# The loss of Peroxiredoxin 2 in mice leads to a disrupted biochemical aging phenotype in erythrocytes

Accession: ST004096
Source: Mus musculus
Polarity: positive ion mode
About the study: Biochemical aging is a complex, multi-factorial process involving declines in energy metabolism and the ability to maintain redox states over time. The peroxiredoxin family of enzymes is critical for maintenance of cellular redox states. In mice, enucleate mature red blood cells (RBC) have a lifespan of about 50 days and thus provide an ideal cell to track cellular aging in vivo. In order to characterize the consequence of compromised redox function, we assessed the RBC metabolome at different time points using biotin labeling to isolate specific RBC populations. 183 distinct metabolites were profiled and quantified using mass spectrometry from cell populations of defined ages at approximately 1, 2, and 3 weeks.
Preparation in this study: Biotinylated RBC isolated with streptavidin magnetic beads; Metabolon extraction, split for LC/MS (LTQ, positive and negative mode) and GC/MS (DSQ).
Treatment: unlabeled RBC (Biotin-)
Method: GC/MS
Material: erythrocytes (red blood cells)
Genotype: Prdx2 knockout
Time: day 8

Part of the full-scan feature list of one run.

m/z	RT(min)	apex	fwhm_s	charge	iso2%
96.1	4.91	1.3e5	3	-	-
98.0	4.91	9.7e4	2	-	-
190.4	4.91	8.0e4	2	-	-
355.1	4.91	7.9e4	3	-	-
52.2	4.91	8.6e4	2	-	-
177.1	4.92	2.0e5	1	1	13
133.0	4.92	2.0e5	1	-	-
146.1	4.92	1.9e5	1	-	-
132.0	4.92	1.0e5	1	-	-
70.8	4.92	8.4e4	1	-	-
144.5	4.92	8.0e4	2	-	-
175.4	4.92	7.8e4	2	-	-
61.0	4.92	7.5e4	1	-	-
59.1	4.93	3.2e5	1	-	-
86.1	4.93	2.6e5	1	-	-
145.6	4.93	1.6e5	2	-	-
87.0	4.93	1.3e5	1	-	-
100.0	4.93	1.3e5	3	-	-
225.2	4.93	1.2e5	1	-	-
51.9	4.93	1.1e5	1	-	-
80.4	4.93	1.0e5	2	-	-
94.5	4.93	8.8e4	1	-	-
115.2	4.93	8.3e4	2	-	-
119.1	4.93	7.9e4	2	-	-
131.1	4.93	1.3e5	2	-	-
206.6	4.98	9.9e4	1	-	-
82.3	5.00	8.1e4	1	-	-
96.1	5.00	1.3e5	2	-	-
96.9	5.00	8.6e4	1	-	-
82.0	5.00	8.1e4	2	-	-
124.2	5.01	8.9e4	2	-	-
84.2	5.01	7.7e4	2	-	-
206.0	5.01	7.0e4	2	-	-
71.3	5.01	1.1e5	2	-	-
187.1	5.01	7.1e4	2	-	-
187.9	5.02	3.3e5	2	-	-
174.2	5.02	3.2e5	2	1	9
131.1	5.02	1.4e5	2	-	-
129.7	5.02	1.9e5	2	-	-
144.3	5.02	1.2e5	2	-	-
203.1	5.02	1.1e5	1	-	-
70.1	5.02	9.7e4	2	-	-
117.0	5.02	8.5e4	2	-	-
71.8	5.03	1.8e5	2	-	-
59.1	5.03	1.4e5	2	-	-
357.2	5.03	1.1e5	1	1	-
355.1	5.04	3.7e5	1	-	-
356.1	5.04	1.5e5	2	-	-
251.1	5.04	7.4e4	1	-	-
190.3	5.04	1.4e5	1	-	-
89.1	5.05	9.8e4	1	-	-
198.2	5.05	7.2e4	1	-	-
170.1	5.07	2.2e5	2	-	-
141.2	5.07	1.2e5	1	-	-
280.8	5.07	9.8e4	1	-	-
111.1	5.08	1.8e5	1	-	-
97.1	5.08	1.6e5	1	-	-
96.2	5.08	1.5e5	2	-	-
125.2	5.08	9.0e4	2	-	-
68.2	5.08	8.0e4	1	-	-
115.4	5.08	8.9e4	2	-	-
188.1	5.08	8.5e4	2	-	-
186.2	5.08	2.3e5	2	-	-
157.2	5.08	1.4e5	2	-	-
74.1	5.09	2.1e5	4	-	-
159.0	5.09	1.6e5	2	-	-
59.1	5.09	1.4e5	2	-	-
70.1	5.09	9.8e4	3	-	-
117.1	5.09	9.5e4	2	-	-
206.7	5.10	1.8e5	1	-	-
267.3	5.10	7.3e4	3	-	-
66.1	5.10	7.2e4	1	-	-
146.2	5.10	2.0e5	1	-	-
57.2	5.10	1.2e5	2	-	-
84.1	5.10	9.3e4	3	-	-
130.0	5.10	7.2e4	1	-	-
58.2	5.10	2.3e5	2	-	-
85.2	5.10	1.8e5	1	-	-
133.1	5.11	1.1e5	3	-	-
68.7	5.12	1.0e5	1	-	-
69.9	5.12	7.6e4	1	-	-
72.1	5.12	3.1e5	5	-	-
131.0	5.12	8.1e4	4	-	-
267.1	5.13	2.4e5	2	1	29
355.2	5.13	1.1e5	1	-	-
192.2	5.13	2.3e5	1	-	-
193.2	5.13	9.8e4	2	-	-
204.2	5.13	9.3e4	2	-	-
281.2	5.14	1.3e5	5	-	-
149.3	5.15	7.6e4	1	-	-
66.0	5.16	8.3e4	1	-	-
70.1	5.17	3.8e5	1	-	-
141.2	5.17	3.1e5	1	1	-
208.2	5.17	1.9e5	2	-	-
68.3	5.17	1.4e5	2	-	-
55.2	5.17	1.1e5	2	-	-
149.1	5.17	1.1e5	1	-	-
117.1	5.17	1.0e5	1	-	-
140.3	5.17	9.5e4	1	-	-
84.1	5.17	9.3e4	2	-	-
